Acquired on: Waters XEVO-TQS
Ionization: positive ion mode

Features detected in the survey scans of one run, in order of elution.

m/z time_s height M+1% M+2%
148.735 329 1.4e7 - -
292.945 329 1.3e7 - -
148.799 329 1.3e7 - -
148.607 329 1.2e7 - -
292.881 329 1.1e7 - -
293.009 329 1.1e7 - -
293.265 329 1.1e7 - -
293.329 329 1.1e7 - -
293.201 329 1.0e7 - -
293.393 329 9.4e6 - -
148.543 329 9.2e6 - -
292.753 329 8.6e6 - -
293.457 329 8.6e6 - -
293.521 329 5.4e6 - -
149.760 329 5.0e6 - -
150.144 329 4.5e6 - -
170.829 329 4.0e6 - -
128.690 329 3.6e6 - -
315.036 329 3.6e6 - -
252.796 329 3.4e6 - -
147.198 331 2.5e7 - -
146.494 331 2.2e7 - -
147.326 331 1.4e7 - -
293.073 331 9.4e6 - -
129.075 331 5.1e6 - -
145.789 331 4.9e6 - -
221.675 331 4.7e6 - -
129.139 331 4.6e6 - -
239.093 331 4.2e6 - -
221.739 331 4.0e6 - -
144.765 333 6.1e7 - -
144.957 333 6.0e7 - -
293.137 333 1.1e7 - -
292.689 333 6.0e6 - -
293.585 333 4.3e6 - -
235.058 333 3.5e6 - -
228.206 335 5.6e7 - -
228.142 335 5.4e7 - -
228.270 335 5.4e7 - -
228.014 335 5.3e7 - -
228.078 335 5.2e7 - -
227.886 335 5.0e7 - -
227.950 335 4.9e7 - -
228.335 335 4.9e7 - -
227.822 335 4.4e7 - -
228.399 335 4.2e7 - -
228.463 335 3.7e7 - -
227.758 335 3.5e7 - -
250.171 335 3.2e7 - -
228.527 335 3.2e7 - -
249.914 335 2.9e7 - -
227.694 335 2.9e7 - -
250.107 335 2.9e7 - -
249.978 335 2.9e7 - -
146.686 335 2.8e7 - -
250.299 335 2.7e7 - -
249.786 335 2.6e7 - -
250.043 335 2.6e7 - -
250.235 335 2.6e7 - -
146.622 335 2.6e7 - -
249.850 335 2.5e7 - -
250.363 335 2.4e7 - -
228.591 335 2.1e7 - -
250.427 335 2.0e7 - -
250.491 335 2.0e7 - -
249.722 335 1.9e7 - -
249.658 335 1.8e7 - -
272.262 335 8.0e6 - -
229.295 335 7.8e6 - -
118.188 335 5.3e6 - -
69.066 335 4.4e6 - -
145.725 335 4.3e6 - -
171.341 335 4.1e6 - -
128.947 335 4.0e6 - -
171.405 335 3.8e6 - -
146.750 337 2.8e7 - -
100.384 337 8.9e6 - -
227.054 337 5.5e6 - -
181.844 337 4.7e6 - -
149.888 337 3.4e6 - -
144.701 340 5.8e7 - -
144.637 340 5.5e7 - -
145.277 340 4.2e7 - -
144.445 340 4.0e7 - -
99.935 340 1.6e7 - -
145.405 340 1.3e7 - -
233.842 340 1.2e7 - -
234.034 340 1.1e7 - -
234.098 340 1.0e7 - -
233.906 340 9.9e6 - -
234.162 340 8.9e6 - -
234.226 340 8.3e6 - -
233.714 340 8.2e6 - -
233.649 340 7.9e6 - -
234.354 340 5.9e6 - -
227.438 340 5.1e6 - -
118.316 340 3.3e6 - -
145.341 342 2.5e7 - -
146.558 342 2.5e7 - -
219.177 342 2.3e7 - -
